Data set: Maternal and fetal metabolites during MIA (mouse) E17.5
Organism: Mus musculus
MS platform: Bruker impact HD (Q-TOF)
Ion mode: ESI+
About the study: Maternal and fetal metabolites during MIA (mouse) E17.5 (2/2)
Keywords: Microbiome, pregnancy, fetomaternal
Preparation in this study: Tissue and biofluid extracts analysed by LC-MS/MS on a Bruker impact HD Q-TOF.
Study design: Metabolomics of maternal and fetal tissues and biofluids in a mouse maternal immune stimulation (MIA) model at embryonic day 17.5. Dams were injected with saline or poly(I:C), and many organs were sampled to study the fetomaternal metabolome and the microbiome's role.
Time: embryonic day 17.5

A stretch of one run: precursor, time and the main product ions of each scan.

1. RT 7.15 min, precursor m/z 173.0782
173.0774; 999
153.9597; 115
149.9388; 79
142.9654; 76
133.9196; 108
132.0069; 65
131.9326; 216
124.0089; 87
100.9920; 87

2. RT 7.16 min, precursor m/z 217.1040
217.1018; 999
194.1884; 64
174.9584; 85
158.0819; 91
151.9359; 75
135.1131; 48
133.9316; 107

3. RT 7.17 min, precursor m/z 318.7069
316.1999; 330
308.2054; 369
307.6938; 669
307.1981; 999
304.6882; 262
295.6933; 829
266.1719; 582
257.1721; 238
243.1521; 228
119.0847; 247

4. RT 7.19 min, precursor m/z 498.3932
473.1956; 156
458.3665; 304
457.3625; 999
457.2280; 193
439.3656; 344
399.3274; 192
193.1580; 141
161.1288; 167
159.1174; 189
119.0847; 145

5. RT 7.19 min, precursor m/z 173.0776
173.0780; 999
149.9506; 51
133.1046; 173

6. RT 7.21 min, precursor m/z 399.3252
399.3229; 999
381.3112; 241
379.2913; 170
353.3156; 167
219.1744; 180
175.1457; 147
163.1463; 167
155.0845; 160
149.1329; 207
147.1158; 154

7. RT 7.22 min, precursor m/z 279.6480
254.9948; 415
184.0754; 921
154.9386; 960
152.9041; 714
152.1017; 454
118.9194; 714
115.0746; 376
112.9916; 519
104.1051; 999
86.0980; 779

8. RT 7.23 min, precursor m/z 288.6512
280.1479; 500
274.0204; 622
257.0972; 631
240.1004; 999
209.9352; 490
184.0739; 462
166.0955; 358
160.9869; 368
135.9327; 434
83.0903; 358

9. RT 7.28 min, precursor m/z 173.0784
173.0785; 999
155.1129; 54
155.0330; 29
150.0144; 138
149.9444; 31
131.9258; 45
130.1197; 41
113.9833; 56

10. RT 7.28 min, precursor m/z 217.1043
217.1038; 999
198.1878; 77
171.0087; 93
169.9503; 67
163.8447; 102
151.1099; 115
135.9230; 61
133.9196; 86
99.0764; 61
98.9739; 67

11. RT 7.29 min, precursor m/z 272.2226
272.2248; 506
262.1325; 95
251.0774; 104
244.9448; 142
235.1519; 171
219.2083; 98
181.1528; 82
150.0581; 89
136.9288; 126
90.0554; 999

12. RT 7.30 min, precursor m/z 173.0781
173.0764; 999
171.0575; 115
167.9518; 75
155.9704; 65
154.0597; 86
149.9395; 349
119.0492; 111
113.0827; 57
109.1039; 68
84.9609; 108

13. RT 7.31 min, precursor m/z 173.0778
173.0793; 999
167.9539; 114
154.9651; 80
149.9399; 65
130.9356; 93
126.0896; 53
102.9496; 114

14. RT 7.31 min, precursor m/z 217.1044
217.1061; 999
193.0963; 58
187.0771; 60
180.1019; 129
175.0374; 92
170.0808; 60
163.0234; 89
151.9423; 165
98.9561; 94
74.9755; 37

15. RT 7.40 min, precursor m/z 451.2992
451.3000; 115
436.2852; 182
314.2717; 150
313.2740; 999
282.2718; 97
239.2286; 107
180.0484; 101
179.0483; 296
162.0200; 263
121.1002; 105

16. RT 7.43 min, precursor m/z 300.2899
300.2856; 999
283.2715; 141
282.2750; 310
271.2739; 105
270.2740; 415
269.9225; 101
241.2700; 94
146.0177; 126
109.1052; 94
95.0871; 206

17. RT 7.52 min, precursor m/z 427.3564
427.3604; 999
425.3516; 216
215.1797; 324
205.1582; 268
193.1575; 216
189.1630; 369
185.1329; 219
159.1179; 285
145.1006; 261
119.0845; 282

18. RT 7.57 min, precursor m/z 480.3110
480.3135; 891
478.2901; 56
462.2999; 73
436.3195; 40
340.2940; 187
339.2899; 999
337.2747; 81
326.2662; 43
325.2701; 149
308.2954; 124

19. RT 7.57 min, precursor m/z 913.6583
459.3408; 89
458.3320; 275
457.3309; 999
440.3230; 118
439.3204; 228
421.3081; 108
411.3232; 202
393.3132; 80
311.2758; 79
149.0937; 84

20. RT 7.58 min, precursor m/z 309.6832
307.6767; 297
307.1811; 196
298.6770; 753
298.1753; 999
296.1723; 270
287.1666; 226
257.1482; 425
248.1451; 226
240.1472; 179
219.1393; 165

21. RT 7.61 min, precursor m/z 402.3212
402.3181; 999
400.3353; 76
385.3050; 82
343.2684; 68
342.2950; 118
282.2788; 333
265.2626; 176
264.2645; 217
187.7869; 55
135.1197; 71

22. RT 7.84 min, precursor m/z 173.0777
173.0775; 999
167.9537; 57
160.9464; 84
160.0449; 111
153.9567; 145
150.9722; 44
149.9572; 61
149.9365; 84

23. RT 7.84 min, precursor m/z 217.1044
217.1034; 999
206.4715; 98
192.6019; 80
190.0736; 80
183.5373; 136
160.5446; 185
135.5231; 101

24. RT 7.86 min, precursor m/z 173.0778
173.0775; 999
161.0294; 108
150.0187; 69
149.9613; 60
149.9411; 117
142.9666; 57
125.9633; 54
92.9678; 48

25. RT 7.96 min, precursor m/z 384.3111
382.2529; 24
325.2859; 123
324.2895; 431
282.2875; 32
266.2685; 45
265.2710; 210
264.2657; 999
249.2255; 25
93.0705; 30
82.0649; 49

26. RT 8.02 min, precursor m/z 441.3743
439.3392; 693
423.3784; 709
423.2172; 645
407.3225; 629
309.1330; 661
273.2203; 645
243.2054; 677
219.1754; 999
177.1620; 806
149.0970; 693

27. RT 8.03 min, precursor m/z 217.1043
217.1067; 999
215.0266; 80
194.0243; 50
193.0491; 90
192.9685; 90
177.0767; 67
166.1352; 107
151.9361; 80
98.9756; 124
94.9431; 97

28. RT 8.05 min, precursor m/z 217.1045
217.1035; 999
204.1019; 108
188.9977; 114
151.9737; 54
144.0814; 75
130.9541; 93
98.9750; 33

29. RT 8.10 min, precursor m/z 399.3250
399.3299; 999
381.3159; 201
341.2760; 187
289.2921; 169
268.2629; 310
217.1786; 155
161.1293; 205
147.1187; 169
121.1020; 205
116.9848; 192

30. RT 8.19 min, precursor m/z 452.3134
452.3143; 999
450.3023; 144
298.3126; 194
281.3006; 159
280.3032; 330
183.0709; 124
183.0497; 183
173.0779; 128
145.1214; 124
123.0363; 144

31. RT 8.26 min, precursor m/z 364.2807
364.2795; 999
362.3003; 69
362.2666; 69
340.3185; 76
317.1727; 71
315.1902; 73
283.2603; 91
153.0740; 78
123.1144; 81
85.0997; 78

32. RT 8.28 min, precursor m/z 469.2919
469.2902; 436
455.3299; 45
395.2595; 66
229.0467; 398
189.1651; 48
173.0199; 155
155.0112; 999
133.0989; 62
98.9844; 107
97.1012; 44

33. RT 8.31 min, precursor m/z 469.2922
469.2927; 469
455.3558; 76
437.3410; 67
395.2524; 190
229.0449; 395
173.0209; 299
155.0099; 999
98.9833; 167
95.0835; 48
83.0827; 63

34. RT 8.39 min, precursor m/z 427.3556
425.3419; 672
409.3154; 826
381.3548; 653
324.3294; 807
255.2211; 980
223.1968; 730
221.1964; 980
189.1572; 672
178.1748; 653
159.1159; 999

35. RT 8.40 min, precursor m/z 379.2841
379.2838; 511
377.2633; 210
361.2698; 999
333.2820; 98
321.1628; 91
316.2408; 95
291.7283; 132
133.1033; 91
124.0464; 88
123.0428; 904

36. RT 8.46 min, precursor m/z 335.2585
335.2554; 999
333.1562; 69
215.0355; 63
211.0657; 67
159.1135; 80
135.1176; 97
135.0817; 115
107.0501; 102
93.0699; 126
81.0675; 78

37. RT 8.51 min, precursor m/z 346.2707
346.2685; 999
344.1818; 81
218.1629; 58
179.1430; 128
146.0245; 62
139.9596; 66
127.0332; 91
125.0617; 74
91.0528; 74
83.0140; 56

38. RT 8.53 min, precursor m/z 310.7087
308.2042; 496
299.7030; 749
299.2018; 761
293.2682; 391
292.2623; 999
287.6898; 342
249.1668; 246
240.1633; 618
231.1571; 242
121.1012; 240

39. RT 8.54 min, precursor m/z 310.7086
299.7027; 475
299.1997; 585
292.2627; 999
274.0878; 218
249.1705; 215
240.1653; 277
231.1674; 189
211.1426; 181
121.1024; 151
119.0863; 160

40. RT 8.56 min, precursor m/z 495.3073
495.3043; 716
493.3289; 60
327.2893; 160
327.2067; 50
247.0560; 76
229.0446; 389
173.0214; 284
155.0097; 999
133.0870; 47
98.9846; 263

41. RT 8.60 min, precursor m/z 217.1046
217.1025; 999
196.1148; 107
169.9468; 111
158.0893; 122
154.8876; 80
151.9398; 111
134.9940; 88
133.9727; 122
121.0979; 122
85.1015; 160

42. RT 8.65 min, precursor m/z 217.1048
217.1017; 999
194.1233; 81
176.9540; 62
176.0229; 51
151.9337; 59
135.9255; 124
133.9267; 110

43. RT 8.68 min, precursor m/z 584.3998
584.3982; 326
568.3787; 246
567.3906; 454
566.3884; 999
479.3412; 120
461.3418; 195
445.3670; 179
288.0858; 150
270.0777; 115
163.0731; 118

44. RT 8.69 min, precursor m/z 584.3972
584.3984; 244
568.3867; 82
567.3865; 330
566.3824; 999
462.3481; 121
461.3413; 145
445.3608; 154
420.3382; 90
179.0697; 181
125.0618; 99

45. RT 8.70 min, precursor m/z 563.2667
563.2676; 999
561.4061; 155
505.2629; 56
504.2489; 103
489.2325; 69
445.2431; 203
432.2159; 64
202.2573; 70
167.0184; 56
165.0891; 61

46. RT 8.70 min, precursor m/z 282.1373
282.1378; 554
253.1260; 186
252.1243; 999
241.1242; 290
229.1172; 128
222.1161; 240
215.1089; 143
214.1017; 124
206.0836; 139
119.0715; 147

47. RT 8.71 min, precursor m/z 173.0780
173.0780; 999
155.9731; 240
153.9557; 153
151.9347; 118
149.9361; 253
132.0437; 100
131.9491; 170
131.9314; 201
129.9888; 118
89.9699; 148

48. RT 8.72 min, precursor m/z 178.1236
178.1233; 999
153.9377; 96
142.9942; 126
135.1109; 116
132.0996; 151
118.9640; 101
107.0875; 101
98.9745; 101
91.0583; 151
74.9530; 146

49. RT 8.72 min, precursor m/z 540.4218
540.4259; 999
537.2477; 56
479.3505; 39
366.3219; 65
341.3242; 141
340.3208; 796
284.2671; 83
283.2641; 300
184.0721; 76
123.1166; 155

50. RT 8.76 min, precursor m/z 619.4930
602.3712; 19
559.3221; 27
558.0123; 23
393.9710; 21
331.9500; 20
322.2446; 204
321.2393; 999
302.7389; 23
296.1661; 19
175.0781; 23

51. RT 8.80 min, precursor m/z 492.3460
492.3431; 999
418.3099; 138
355.3154; 177
324.3278; 77
321.3327; 103
320.3300; 282
229.0477; 140
173.0228; 197
155.0096; 593
98.9830; 185

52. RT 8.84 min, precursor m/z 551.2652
551.2665; 999
537.2494; 51
535.2368; 82
524.2751; 104
523.2640; 200
479.1976; 49
449.2246; 50
435.2124; 115
423.2450; 50
407.2298; 64

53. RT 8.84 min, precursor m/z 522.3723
520.3456; 91
479.3509; 107
467.3451; 132
381.3521; 190
353.3047; 177
227.1828; 114
208.0504; 142
184.0735; 83
142.0262; 999
95.0863; 120

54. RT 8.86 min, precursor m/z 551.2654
551.2640; 999
524.2789; 138
523.2697; 131
495.2769; 138
451.2479; 253
435.2235; 141
421.1964; 204
224.0674; 135
177.0564; 141
115.9651; 131

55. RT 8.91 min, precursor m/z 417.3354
415.3163; 165
402.3354; 98
399.3202; 130
344.2785; 93
205.1892; 167
191.1082; 128
177.0905; 112
159.1121; 157
138.0618; 165
137.0589; 999

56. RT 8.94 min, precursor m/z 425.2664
425.2684; 999
423.3589; 132
422.7614; 209
405.2808; 109
264.2680; 219
250.1195; 104
226.2254; 114
149.1347; 119
105.0712; 154
85.0277; 216

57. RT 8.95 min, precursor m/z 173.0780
173.0768; 999
155.9747; 65
153.9632; 117
137.9576; 82
129.0985; 58
116.0697; 86
102.9446; 89
87.0436; 144

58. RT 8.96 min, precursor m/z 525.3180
492.2729; 160
489.2952; 320
465.3268; 309
377.2943; 185
354.3129; 454
353.3055; 999
341.3017; 381
229.0468; 174
184.0722; 374
142.0252; 363

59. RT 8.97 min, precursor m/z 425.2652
425.2712; 999
423.3540; 361
423.2781; 395
407.3510; 395
365.1877; 588
201.1637; 479
163.1499; 370
137.0582; 537
98.9896; 428
97.1020; 336

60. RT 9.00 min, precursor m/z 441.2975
441.2970; 999
439.3089; 91
439.2372; 100
420.3567; 121
393.2283; 93
374.7740; 95
337.2068; 202
245.1919; 111
183.0451; 130
83.0858; 95

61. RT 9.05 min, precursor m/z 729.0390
552.3956; 19
551.9017; 58
551.3995; 67
378.2702; 194
377.2664; 999
375.2616; 28
374.7610; 95
374.2578; 182
337.2037; 44
243.1437; 29

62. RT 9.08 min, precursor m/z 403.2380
403.2386; 999
388.2161; 77
387.2066; 66
373.1918; 145
228.1375; 171
216.1370; 55
202.1214; 72
188.1067; 180
174.0925; 53
173.0839; 44

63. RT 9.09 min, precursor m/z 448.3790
448.3812; 495
429.3716; 263
411.2045; 340
388.3286; 395
387.3213; 509
303.2287; 295
289.2175; 322
163.0762; 395
149.0981; 631
137.0598; 999

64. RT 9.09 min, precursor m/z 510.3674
508.3383; 280
495.3159; 213
477.2968; 192
367.3154; 275
341.3073; 999
327.2050; 275
247.0505; 208
184.1706; 164
155.0105; 223
142.0255; 428

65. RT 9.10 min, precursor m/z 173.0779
173.0785; 999
153.9597; 80
149.9598; 71
131.9216; 77
123.9017; 59
119.9520; 53

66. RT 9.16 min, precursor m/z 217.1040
217.1036; 999
206.1250; 312
197.1192; 694
168.0242; 96
167.0210; 172
149.1297; 86
149.0178; 230
135.1217; 89
131.0036; 196
130.9714; 110

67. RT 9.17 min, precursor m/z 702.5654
378.2672; 124
377.2670; 671
350.2968; 25
349.2908; 192
349.2117; 26
348.2879; 999
347.1921; 44
341.1768; 34
184.0727; 214
133.0885; 26

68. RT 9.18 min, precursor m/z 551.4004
526.9938; 459
523.2691; 677
509.2493; 395
493.2260; 508
435.2095; 346
433.2014; 371
374.2565; 999
337.2081; 733
330.6775; 395
184.0782; 894

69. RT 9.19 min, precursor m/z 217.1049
217.1033; 999
206.1222; 464
197.1163; 279
174.1140; 122
150.9699; 94
149.9595; 102
133.1072; 122
130.9968; 98
128.9732; 142
98.9771; 98

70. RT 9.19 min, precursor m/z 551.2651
551.2630; 999
527.9968; 46
509.2545; 51
508.2511; 43
449.1968; 43
435.2171; 109
421.2032; 95
409.2399; 43
394.2136; 44
184.0715; 63

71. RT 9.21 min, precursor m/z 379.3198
379.3161; 721
377.2651; 118
362.3081; 78
361.3127; 470
333.2398; 142
207.1392; 53
165.0946; 80
137.0605; 82
124.0461; 219
123.0444; 999

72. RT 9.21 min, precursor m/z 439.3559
439.3535; 589
437.2983; 253
419.3449; 394
313.2741; 318
231.2068; 360
205.1929; 253
203.1802; 999
191.1798; 398
189.1612; 260
135.1167; 739

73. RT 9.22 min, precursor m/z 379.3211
379.3222; 381
377.2682; 92
362.3149; 70
361.3107; 152
335.1879; 53
334.2448; 78
333.2432; 333
165.0884; 60
137.0618; 42
123.0430; 999

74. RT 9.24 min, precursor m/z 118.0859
118.0858; 999
76.9315; 101

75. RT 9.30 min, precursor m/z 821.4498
804.4360; 331
803.4415; 668
787.4401; 121
786.4342; 619
785.4308; 999
582.2422; 190
581.2384; 387
580.2294; 410
507.2036; 310
297.1227; 462

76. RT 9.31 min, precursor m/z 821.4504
804.4386; 485
803.4335; 713
787.4443; 103
786.4288; 813
785.4254; 999
581.2382; 625
521.2186; 100
507.2061; 227
298.1300; 147
297.1232; 343

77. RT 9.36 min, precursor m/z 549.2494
549.2491; 999
522.2584; 101
521.2541; 250
447.2153; 114
434.2033; 81
433.2016; 114
421.2385; 98
419.2195; 93
184.0744; 515
104.1076; 96

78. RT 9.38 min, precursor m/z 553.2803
553.2808; 999
551.2598; 216
550.2495; 202
535.2668; 81
465.2301; 57
463.2451; 37
185.0701; 36
184.0731; 359
124.9989; 43
104.1059; 104

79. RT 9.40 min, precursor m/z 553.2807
553.2809; 999
551.2648; 204
550.2576; 47
536.2628; 46
535.2723; 101
525.2826; 34
465.2286; 50
462.2451; 58
184.0730; 102
104.1059; 43

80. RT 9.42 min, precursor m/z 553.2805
553.2826; 999
551.2657; 563
550.2404; 165
536.2692; 84
535.2646; 129
525.2862; 99
462.2486; 75
438.2405; 94
422.2405; 75
184.0751; 215

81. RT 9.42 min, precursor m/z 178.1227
178.1240; 999
174.9717; 68
171.9458; 75
160.9653; 38
130.9506; 65
120.0112; 147
119.0493; 157

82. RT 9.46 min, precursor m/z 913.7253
440.3641; 550
439.3557; 999
412.3647; 145
411.3608; 319
279.2301; 160
231.2092; 154
203.1792; 718
191.1783; 730
189.1630; 222
123.1151; 148

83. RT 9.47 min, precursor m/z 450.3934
450.3955; 48
433.3263; 29
390.3457; 175
389.3425; 735
331.2169; 24
181.2079; 25
151.0729; 56
138.0630; 56
137.0596; 999
97.1006; 22

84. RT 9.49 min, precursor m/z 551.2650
551.2648; 999
524.2704; 62
523.2694; 121
495.2758; 49
463.2104; 49
449.2328; 61
441.3738; 42
435.2176; 59
423.2471; 52
369.3377; 112

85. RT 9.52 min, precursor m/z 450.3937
450.3925; 49
412.3619; 23
391.3634; 21
390.3425; 158
389.3411; 842
151.0733; 43
138.0640; 67
137.0603; 999
125.0571; 33
109.1017; 21

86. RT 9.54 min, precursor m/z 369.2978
369.3009; 999
367.3679; 109
367.3373; 168
315.2113; 80
307.2832; 80
294.1377; 84
251.1562; 120
231.2107; 142
161.0682; 109
95.0877; 106

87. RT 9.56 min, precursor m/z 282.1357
282.1374; 214
264.1238; 237
252.1276; 999
241.1213; 344
229.1207; 437
222.1162; 423
207.0840; 279
206.0840; 172
202.0480; 181
75.0467; 149

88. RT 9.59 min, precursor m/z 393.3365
376.3256; 169
375.3241; 926
287.1563; 58
223.1443; 54
194.1167; 73
165.0922; 56
149.0164; 62
129.0721; 58
124.0475; 60
123.0446; 999

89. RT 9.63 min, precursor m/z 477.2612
477.2604; 999
475.3660; 49
419.3554; 64
416.3578; 126
415.3604; 262
331.2580; 50
163.0772; 90
137.0571; 336
131.0893; 55
123.0439; 47

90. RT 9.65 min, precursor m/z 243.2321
243.2340; 999
210.1394; 146
173.1588; 137
135.1148; 208
131.0141; 137
123.1142; 117
115.0715; 171
109.1002; 117
89.0564; 187
85.1019; 208

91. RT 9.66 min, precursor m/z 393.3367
393.3350; 417
376.3283; 45
376.3049; 32
375.3276; 371
348.2686; 46
347.2576; 209
137.0620; 99
124.0468; 84
123.0441; 999
122.9987; 24

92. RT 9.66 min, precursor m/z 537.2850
537.2859; 999
535.2953; 81
510.2893; 67
509.2882; 113
463.2469; 70
437.2675; 74
421.2377; 97
184.0749; 99
142.0270; 230
104.1058; 100

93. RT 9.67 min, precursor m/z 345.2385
345.2386; 999
343.2292; 89
326.0735; 54
313.2687; 49
280.0702; 72
265.2655; 54
195.1667; 66
163.0742; 54
151.1117; 60
89.0590; 51

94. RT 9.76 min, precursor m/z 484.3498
484.3513; 999
482.3263; 98
481.3658; 237
437.3888; 78
368.3253; 83
361.2085; 90
321.2766; 235
313.2718; 88
155.0084; 144
76.0206; 78

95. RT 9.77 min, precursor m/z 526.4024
526.4021; 147
524.3537; 69
523.3370; 70
383.3658; 85
341.3053; 51
229.0463; 50
229.0324; 44
173.0183; 71
155.0101; 221
142.0264; 999

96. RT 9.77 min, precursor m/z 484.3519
484.3506; 999
482.3263; 99
482.2866; 147
468.4754; 92
371.2993; 80
341.2885; 85
321.2725; 96
313.2796; 82
165.0850; 85
116.9157; 99

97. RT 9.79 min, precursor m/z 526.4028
526.4024; 48
523.3613; 60
383.3679; 125
229.0481; 72
173.0218; 69
155.0119; 112
149.1331; 61
142.0259; 999
135.1181; 53
109.1004; 68

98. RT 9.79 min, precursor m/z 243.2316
243.2297; 999
226.1086; 83
200.9704; 66
192.1780; 95
191.1628; 124
177.9539; 91
159.1381; 103
159.0660; 136
149.1308; 62
101.0581; 54

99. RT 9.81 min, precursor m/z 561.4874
561.4926; 719
543.4764; 216
281.2462; 322
263.2365; 999
245.2258; 553
165.1252; 197
121.1018; 186
111.1178; 259
97.1008; 271
83.0860; 201

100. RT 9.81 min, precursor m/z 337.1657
337.1631; 999
335.1754; 158
267.0945; 169
201.0025; 108
193.0057; 140
189.0057; 499
185.0145; 106
174.9919; 185
132.9980; 98
131.0020; 100
